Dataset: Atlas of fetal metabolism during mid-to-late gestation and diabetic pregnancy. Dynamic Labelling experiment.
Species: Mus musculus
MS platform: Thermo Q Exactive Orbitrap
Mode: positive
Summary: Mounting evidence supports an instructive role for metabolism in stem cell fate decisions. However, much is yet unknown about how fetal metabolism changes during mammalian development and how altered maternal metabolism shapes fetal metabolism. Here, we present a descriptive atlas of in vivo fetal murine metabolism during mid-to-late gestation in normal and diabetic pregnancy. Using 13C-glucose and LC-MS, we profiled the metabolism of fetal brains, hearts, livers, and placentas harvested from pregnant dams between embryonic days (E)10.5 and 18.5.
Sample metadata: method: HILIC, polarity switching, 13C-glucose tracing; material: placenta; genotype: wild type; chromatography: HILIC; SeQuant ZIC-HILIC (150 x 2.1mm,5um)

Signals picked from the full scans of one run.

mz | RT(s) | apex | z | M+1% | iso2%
217.154 | 308 | 1.4e4 | - | - | -
120.081 | 308 | 1.4e4 | - | - | -
152.047 | 308 | 1.3e4 | - | - | -
125.071 | 308 | 1.2e4 | - | - | -
219.097 | 308 | 1.1e4 | - | - | -
198.043 | 308 | 7.3e3 | - | - | -
155.042 | 312 | 7.5e4 | - | - | -
212.082 | 312 | 3.7e4 | - | - | -
365.206 | 312 | 3.6e4 | - | - | -
212.103 | 312 | 3.2e4 | - | - | -
260.052 | 312 | 2.6e4 | - | - | -
109.076 | 312 | 2.2e4 | - | - | -
141.113 | 312 | 2.2e4 | - | - | -
83.061 | 312 | 1.9e4 | - | - | -
213.123 | 312 | 1.4e4 | - | - | -
126.102 | 312 | 1.4e4 | - | - | -
243.108 | 312 | 1.2e4 | - | - | -
186.221 | 312 | 1.1e4 | - | - | -
335.195 | 312 | 1.0e4 | - | - | -
141.091 | 312 | 8.4e3 | - | - | -
220.117 | 312 | 7.9e3 | - | - | -
325.972 | 312 | 7.5e3 | - | - | -
145.049 | 312 | 7.2e3 | - | - | -
89.079 | 312 | 6.4e3 | - | - | -
256.103 | 312 | 5.9e3 | - | - | -
153.127 | 312 | 4.9e3 | - | - | -
88.075 | 312 | 4.7e3 | - | - | -
244.092 | 315 | 7.6e4 | 1 | 8 | 22
282.048 | 315 | 6.7e4 | - | - | -
214.098 | 315 | 6.1e4 | - | - | -
186.076 | 315 | 4.9e4 | - | - | -
212.105 | 315 | 4.0e4 | - | - | -
193.094 | 315 | 3.6e4 | - | - | -
202.042 | 315 | 3.5e4 | - | - | -
233.042 | 315 | 3.3e4 | - | - | -
301.110 | 315 | 3.0e4 | - | - | -
187.057 | 315 | 2.5e4 | - | - | -
222.097 | 315 | 2.3e4 | - | - | -
313.175 | 315 | 2.3e4 | - | - | -
96.081 | 315 | 2.2e4 | - | - | -
308.006 | 315 | 1.7e4 | - | - | -
171.089 | 315 | 1.7e4 | - | - | -
168.069 | 315 | 1.6e4 | - | - | -
228.123 | 315 | 1.5e4 | - | - | -
373.136 | 315 | 1.4e4 | - | - | -
206.044 | 315 | 1.4e4 | - | - | -
477.161 | 315 | 1.3e4 | - | - | -
178.024 | 315 | 1.3e4 | - | - | -
260.000 | 315 | 1.3e4 | - | - | -
74.097 | 315 | 1.2e4 | - | - | -
268.013 | 315 | 1.1e4 | - | - | -
80.050 | 315 | 9.4e3 | - | - | -
154.086 | 315 | 9.3e3 | - | - | -
177.075 | 315 | 9.1e3 | - | - | -
292.175 | 315 | 8.7e3 | - | - | -
179.063 | 315 | 7.6e3 | - | - | -
314.146 | 315 | 7.2e3 | - | - | -
212.128 | 315 | 6.7e3 | - | - | -
140.107 | 315 | 5.6e3 | - | - | -
256.058 | 315 | 5.4e3 | - | - | -
283.174 | 315 | 4.4e3 | - | - | -
236.072 | 318 | 2.8e4 | - | - | -
203.052 | 318 | 2.7e4 | - | - | -
112.087 | 318 | 2.1e4 | - | - | -
180.101 | 318 | 1.8e4 | - | - | -
230.138 | 318 | 1.8e4 | - | - | -
126.022 | 318 | 1.6e4 | - | - | -
500.295 | 318 | 1.4e4 | - | - | -
283.032 | 318 | 1.4e4 | - | - | -
183.043 | 318 | 1.4e4 | - | - | -
120.066 | 318 | 1.3e4 | - | - | -
258.108 | 318 | 1.1e4 | - | - | -
123.080 | 318 | 1.1e4 | - | - | -
373.977 | 318 | 1.0e4 | - | - | -
113.060 | 318 | 1.0e4 | - | - | -
272.079 | 318 | 9.5e3 | - | - | -
256.263 | 318 | 9.1e3 | - | - | -
302.159 | 318 | 7.8e3 | - | - | -
144.138 | 318 | 7.3e3 | - | - | -
110.071 | 318 | 6.9e3 | - | - | -
162.997 | 318 | 5.7e3 | - | - | -
112.125 | 318 | 4.9e3 | - | - | -
786.162 | 322 | 4.9e4 | 1 | 35 | -
235.080 | 322 | 4.2e4 | - | - | -
146.117 | 322 | 3.1e4 | - | - | -
204.133 | 322 | 2.9e4 | - | - | -
126.066 | 322 | 2.7e4 | - | - | -
245.076 | 322 | 1.9e4 | - | - | -
193.133 | 322 | 1.7e4 | - | - | -
209.055 | 322 | 1.6e4 | - | - | -
132.065 | 322 | 1.0e4 | - | - | -
283.164 | 322 | 1.0e4 | - | - | -
78.956 | 322 | 8.8e3 | - | - | -
366.209 | 322 | 8.6e3 | - | - | -
808.141 | 322 | 8.2e3 | - | - | -
111.044 | 322 | 6.3e3 | - | - | -
157.170 | 322 | 5.8e3 | - | - | -
228.006 | 322 | 4.9e3 | - | - | -
174.038 | 325 | 8.4e4 | - | - | -
119.049 | 325 | 6.2e4 | - | - | -
90.092 | 325 | 4.5e4 | - | - | -
160.901 | 325 | 1.8e4 | - | - | -
122.096 | 325 | 1.6e4 | - | - | -
150.058 | 325 | 1.4e4 | - | - | -
146.980 | 325 | 1.4e4 | - | - | -
250.891 | 325 | 1.3e4 | - | - | -
122.081 | 325 | 8.2e3 | - | - | -
121.032 | 329 | 7.9e4 | - | - | -
190.012 | 329 | 7.0e4 | - | - | -
279.100 | 329 | 2.7e4 | - | - | -
273.047 | 329 | 2.5e4 | - | - | -
194.117 | 329 | 1.7e4 | - | - | -
111.055 | 329 | 1.5e4 | - | - | -
166.107 | 329 | 7.9e3 | - | - | -
163.075 | 329 | 5.4e3 | - | - | -
239.138 | 332 | 7.0e4 | 1 | 16 | -
158.117 | 332 | 4.2e4 | - | - | -
196.096 | 332 | 3.6e4 | - | - | -
188.054 | 332 | 3.5e4 | - | - | -
84.081 | 332 | 3.3e4 | - | - | -
290.159 | 332 | 3.1e4 | - | - | -
200.121 | 332 | 3.0e4 | - | - | -
189.073 | 332 | 3.0e4 | - | - | -
262.090 | 332 | 2.9e4 | - | - | -
198.123 | 332 | 2.3e4 | - | - | -
257.074 | 332 | 2.2e4 | - | - | -
288.202 | 332 | 2.0e4 | - | - | -
244.111 | 332 | 1.9e4 | - | - | -
134.117 | 332 | 1.7e4 | - | - | -
137.059 | 332 | 1.5e4 | - | - | -
145.105 | 332 | 1.5e4 | - | - | -
172.152 | 332 | 1.4e4 | - | - | -
371.112 | 332 | 1.2e4 | - | - | -
261.120 | 332 | 1.1e4 | - | - | -
218.102 | 332 | 1.0e4 | - | - | -
114.066 | 332 | 9.8e3 | - | - | -
237.143 | 332 | 9.0e3 | - | - | -
204.028 | 332 | 8.3e3 | - | - | -
160.966 | 332 | 7.4e3 | - | - | -
260.196 | 332 | 7.1e3 | - | - | -
117.102 | 332 | 7.1e3 | - | - | -
81.070 | 332 | 6.8e3 | - | - | -
146.165 | 332 | 5.3e3 | - | - | -
229.118 | 335 | 7.5e4 | - | - | -
121.065 | 335 | 6.1e4 | - | - | -
242.018 | 335 | 5.9e4 | - | - | -
198.089 | 335 | 5.4e4 | - | - | -
204.063 | 335 | 4.6e4 | - | - | -
100.112 | 335 | 4.0e4 | - | - | -
149.026 | 335 | 4.0e4 | - | - | -
188.035 | 335 | 3.9e4 | - | - | -
209.068 | 335 | 3.4e4 | - | - | -
91.055 | 335 | 2.9e4 | - | - | -
278.064 | 335 | 2.6e4 | - | - | -
199.180 | 335 | 2.4e4 | - | - | -
104.107 | 335 | 2.2e4 | - | - | -
270.119 | 335 | 2.1e4 | - | - | -
112.116 | 335 | 2.1e4 | - | - | -
183.078 | 335 | 1.9e4 | - | - | -
95.049 | 335 | 1.8e4 | - | - | -
292.034 | 335 | 1.7e4 | - | - | -
103.054 | 335 | 1.5e4 | - | - | -
155.081 | 335 | 1.3e4 | - | - | -
109.065 | 335 | 1.3e4 | - | - | -
259.128 | 335 | 1.0e4 | - | - | -
245.112 | 335 | 8.7e3 | - | - | -
107.086 | 335 | 8.5e3 | - | - | -
230.247 | 335 | 8.3e3 | - | - | -
143.118 | 335 | 8.3e3 | - | - | -
445.137 | 335 | 7.7e3 | - | - | -
108.081 | 335 | 7.2e3 | - | - | -
192.123 | 339 | 6.7e4 | - | - | -
126.091 | 339 | 3.0e4 | - | - | -
247.128 | 339 | 2.9e4 | - | - | -
205.100 | 339 | 2.4e4 | - | - | -
211.105 | 339 | 1.8e4 | - | - | -
227.078 | 339 | 1.4e4 | - | - | -
228.053 | 339 | 1.2e4 | - | - | -
134.081 | 342 | 7.8e4 | - | - | -
116.063 | 342 | 4.8e4 | - | - | -
161.092 | 342 | 4.3e4 | - | - | -
95.061 | 342 | 4.0e4 | - | - | -
82.945 | 342 | 3.2e4 | - | - | -
270.957 | 342 | 3.0e4 | - | - | -
215.139 | 342 | 2.8e4 | - | - | -
144.065 | 342 | 2.4e4 | - | - | -
400.243 | 342 | 2.1e4 | - | - | -
170.117 | 342 | 1.9e4 | - | - | -
127.112 | 342 | 1.6e4 | - | - | -
181.008 | 342 | 1.6e4 | - | - | -
156.102 | 342 | 1.5e4 | - | - | -
111.117 | 342 | 1.4e4 | - | - | -
114.119 | 342 | 1.2e4 | - | - | -
202.107 | 342 | 1.1e4 | - | - | -
128.107 | 342 | 1.1e4 | - | - | -
219.174 | 342 | 9.6e3 | - | - | -
110.060 | 342 | 9.2e3 | - | - | -
186.148 | 342 | 7.8e3 | - | - | -
329.004 | 342 | 7.1e3 | - | - | -
256.820 | 342 | 6.6e3 | - | - | -
154.026 | 345 | 8.3e4 | - | - | -
96.922 | 345 | 6.8e4 | - | - | -
80.948 | 345 | 6.5e4 | - | - | -
71.069 | 345 | 5.8e4 | - | - | -
212.084 | 345 | 4.6e4 | - | - | -
224.112 | 345 | 3.5e4 | - | - | -
84.912 | 345 | 2.7e4 | - | - | -
98.919 | 345 | 2.4e4 | - | - | -
258.133 | 345 | 1.9e4 | - | - | -
245.106 | 345 | 1.9e4 | - | - | -
498.279 | 345 | 1.6e4 | - | - | -
106.086 | 345 | 1.3e4 | - | - | -
89.060 | 345 | 1.0e4 | - | - | -
96.089 | 345 | 9.0e3 | - | - | -
153.091 | 345 | 6.9e3 | - | - | -
100.040 | 345 | 5.8e3 | - | - | -
84.045 | 345 | 5.4e3 | - | - | -
282.119 | 348 | 7.3e4 | - | - | -
306.080 | 348 | 5.2e4 | - | - | -
114.893 | 348 | 4.0e4 | - | - | -
173.021 | 348 | 2.5e4 | - | - | -
98.984 | 348 | 1.9e4 | - | - | -
286.138 | 348 | 1.9e4 | - | - | -
125.107 | 348 | 1.9e4 | - | - | -
98.060 | 348 | 1.8e4 | - | - | -
472.238 | 348 | 1.2e4 | - | - | -
184.133 | 348 | 1.0e4 | - | - | -
231.133 | 348 | 8.2e3 | - | - | -
119.092 | 348 | 7.2e3 | - | - | -
276.143 | 351 | 4.9e4 | - | - | -
160.034 | 351 | 4.4e4 | - | - | -
128.070 | 351 | 3.3e4 | - | - | -
176.008 | 351 | 2.7e4 | - | - | -
269.039 | 351 | 2.6e4 | - | - | -
113.109 | 351 | 1.8e4 | - | - | -
98.097 | 351 | 1.3e4 | - | - | -
295.998 | 351 | 1.2e4 | - | - | -
86.909 | 351 | 1.0e4 | - | - | -
179.126 | 351 | 9.6e3 | - | - | -
433.330 | 351 | 8.9e3 | - | - | -
123.117 | 351 | 8.1e3 | - | - | -
255.090 | 351 | 7.1e3 | - | - | -
152.070 | 355 | 7.5e4 | - | - | -
90.092 | 355 | 4.6e4 | - | - | -
166.086 | 355 | 4.3e4 | - | - | -
127.050 | 355 | 3.4e4 | - | - | -
202.180 | 355 | 2.6e4 | - | - | -
353.206 | 355 | 1.9e4 | - | - | -
188.175 | 355 | 1.7e4 | - | - | -
231.169 | 358 | 7.3e4 | - | - | -
112.076 | 358 | 5.8e4 | - | - | -
217.106 | 358 | 5.0e4 | - | - | -
136.021 | 358 | 4.7e4 | - | - | -
242.114 | 358 | 3.3e4 | - | - | -
338.340 | 358 | 2.7e4 | - | - | -
91.236 | 373 | 6.5e4 | - | - | -
229.118 | 385 | 8.2e4 | - | - | -
87.044 | 385 | 7.6e4 | - | - | -
241.926 | 388 | 6.7e4 | - | - | -
192.122 | 388 | 6.4e4 | - | - | -
90.092 | 388 | 6.3e4 | - | - | -
257.899 | 388 | 3.9e4 | - | - | -
205.068 | 388 | 2.3e4 | - | - | -
178.107 | 391 | 7.5e4 | - | - | -
78.956 | 391 | 6.4e4 | - | - | -
178.058 | 391 | 5.9e4 | - | - | -
111.068 | 391 | 2.8e4 | - | - | -
83.061 | 391 | 2.5e4 | - | - | -
141.113 | 391 | 2.1e4 | - | - | -
194.117 | 391 | 2.0e4 | - | - | -
91.054 | 391 | 1.9e4 | - | - | -
128.953 | 391 | 1.8e4 | - | - | -
146.081 | 391 | 1.5e4 | - | - | -
173.080 | 391 | 1.5e4 | - | - | -
193.133 | 391 | 1.5e4 | - | - | -
150.026 | 391 | 1.4e4 | - | - | -
82.052 | 391 | 1.3e4 | - | - | -
74.097 | 391 | 1.1e4 | - | - | -
72.081 | 391 | 7.6e3 | - | - | -
365.206 | 394 | 3.0e4 | - | - | -
212.083 | 394 | 2.9e4 | - | - | -
111.055 | 394 | 2.7e4 | - | - | -
231.988 | 394 | 2.7e4 | - | - | -
115.095 | 394 | 1.1e4 | - | - | -
159.113 | 394 | 7.9e3 | - | - | -
236.977 | 398 | 6.3e4 | - | - | -
206.048 | 398 | 4.4e4 | - | - | -
249.036 | 398 | 4.2e4 | - | - | -
112.896 | 398 | 3.8e4 | - | - | -
219.026 | 398 | 2.4e4 | - | - | -
810.130 | 398 | 2.4e4 | - | - | -
279.092 | 398 | 2.1e4 | - | - | -
163.133 | 398 | 1.3e4 | - | - | -
222.097 | 398 | 1.1e4 | - | - | -
195.122 | 398 | 1.1e4 | - | - | -
112.118 | 398 | 1.0e4 | - | - | -
143.039 | 398 | 9.5e3 | - | - | -
172.097 | 398 | 8.3e3 | - | - | -
266.865 | 398 | 7.6e3 | - | - | -
78.956 | 401 | 8.2e4 | - | - | -
95.086 | 401 | 6.0e4 | - | - | -
95.061 | 401 | 6.0e4 | - | - | -
132.102 | 401 | 5.2e4 | - | - | -
421.172 | 401 | 3.9e4 | - | - | -
144.982 | 401 | 3.9e4 | - | - | -
426.046 | 401 | 3.8e4 | - | - | -
223.081 | 401 | 2.2e4 | - | - | -
144.065 | 401 | 2.2e4 | - | - | -
118.065 | 401 | 2.1e4 | - | - | -
116.107 | 401 | 1.9e4 | - | - | -
146.925 | 401 | 1.7e4 | - | - | -
283.282 | 401 | 1.7e4 | - | - | -
277.094 | 401 | 1.7e4 | - | - | -
136.055 | 401 | 1.6e4 | - | - | -
204.086 | 401 | 1.4e4 | - | - | -
239.149 | 401 | 1.4e4 | - | - | -
228.195 | 401 | 1.4e4 | - | - | -
187.126 | 401 | 1.4e4 | - | - | -
257.149 | 401 | 1.4e4 | - | - | -
84.912 | 401 | 1.3e4 | - | - | -
117.066 | 401 | 1.3e4 | - | - | -
106.086 | 401 | 1.3e4 | - | - | -
250.040 | 401 | 1.3e4 | - | - | -
98.097 | 401 | 1.3e4 | - | - | -
255.090 | 401 | 1.2e4 | - | - | -
151.096 | 401 | 1.1e4 | - | - | -
152.047 | 401 | 1.1e4 | - | - | -
314.146 | 401 | 9.5e3 | - | - | -
123.080 | 401 | 9.5e3 | - | - | -
80.954 | 401 | 8.6e3 | - | - | -
283.165 | 401 | 8.2e3 | - | - | -
240.142 | 401 | 8.2e3 | - | - | -
256.263 | 401 | 8.0e3 | - | - | -
186.076 | 401 | 7.6e3 | - | - | -
127.112 | 401 | 6.6e3 | - | - | -
436.724 | 401 | 6.5e3 | - | - | -
196.080 | 401 | 5.6e3 | - | - | -
461.936 | 404 | 8.0e4 | - | - | -
171.016 | 404 | 6.5e4 | - | - | -
116.034 | 404 | 5.4e4 | - | - | -
445.963 | 404 | 5.2e4 | - | - | -
130.044 | 404 | 4.5e4 | - | - | -
155.042 | 404 | 3.6e4 | - | - | -
272.976 | 404 | 2.2e4 | - | - | -
174.112 | 404 | 1.8e4 | - | - | -
98.983 | 404 | 1.6e4 | - | - | -
178.879 | 404 | 1.5e4 | - | - | -
187.060 | 404 | 1.1e4 | - | - | -
112.076 | 404 | 9.9e3 | - | - | -
175.090 | 404 | 9.0e3 | - | - | -
98.926 | 404 | 7.9e3 | - | - | -
113.071 | 404 | 6.8e3 | - | - | -
249.053 | 407 | 7.8e4 | - | - | -
167.021 | 407 | 6.4e4 | - | - | -
261.144 | 407 | 6.0e4 | - | - | -
192.998 | 407 | 5.0e4 | - | - | -
246.928 | 407 | 2.6e4 | - | - | -
97.027 | 407 | 2.4e4 | - | - | -
230.954 | 407 | 2.2e4 | - | - | -
338.181 | 407 | 2.1e4 | - | - | -
360.899 | 407 | 1.7e4 | - | - | -
169.049 | 407 | 1.4e4 | - | - | -
141.091 | 407 | 9.0e3 | - | - | -
284.837 | 407 | 7.8e3 | - | - | -
113.060 | 407 | 6.7e3 | - | - | -
542.067 | 411 | 7.6e4 | - | - | -
260.943 | 411 | 7.4e4 | - | - | -
740.025 | 411 | 5.5e4 | - | - | -
114.055 | 411 | 5.4e4 | - | - | -
131.047 | 411 | 5.2e4 | - | - | -
686.096 | 411 | 5.1e4 | - | - | -
214.098 | 411 | 4.5e4 | - | - | -
212.084 | 411 | 4.5e4 | - | - | -
244.969 | 411 | 4.2e4 | - | - | -
73.790 | 411 | 4.0e4 | - | - | -
524.056 | 411 | 4.0e4 | - | - | -
434.074 | 411 | 3.4e4 | - | - | -
151.047 | 411 | 3.3e4 | - | - | -
252.143 | 411 | 2.7e4 | - | - | -
461.137 | 411 | 2.4e4 | - | - | -
138.055 | 411 | 2.3e4 | - | - | -
262.941 | 411 | 2.0e4 | - | - | -
112.039 | 411 | 1.9e4 | - | - | -
198.922 | 411 | 1.8e4 | - | - | -
85.029 | 411 | 1.5e4 | - | - | -
120.102 | 411 | 1.3e4 | - | - | -
114.119 | 411 | 1.0e4 | - | - | -
195.087 | 411 | 8.6e3 | - | - | -
153.091 | 411 | 7.6e3 | - | - | -
128.107 | 411 | 7.2e3 | - | - | -
102.128 | 411 | 6.1e3 | - | - | -
92.017 | 414 | 7.4e4 | - | - | -
288.074 | 414 | 7.3e4 | - | - | -
386.044 | 414 | 6.9e4 | - | - | -
156.042 | 414 | 4.2e4 | - | - | -
174.087 | 414 | 4.2e4 | - | - | -
158.117 | 414 | 3.1e4 | - | - | -
219.133 | 414 | 2.9e4 | - | - | -
428.036 | 414 | 2.8e4 | - | - | -
119.083 | 414 | 2.1e4 | - | - | -
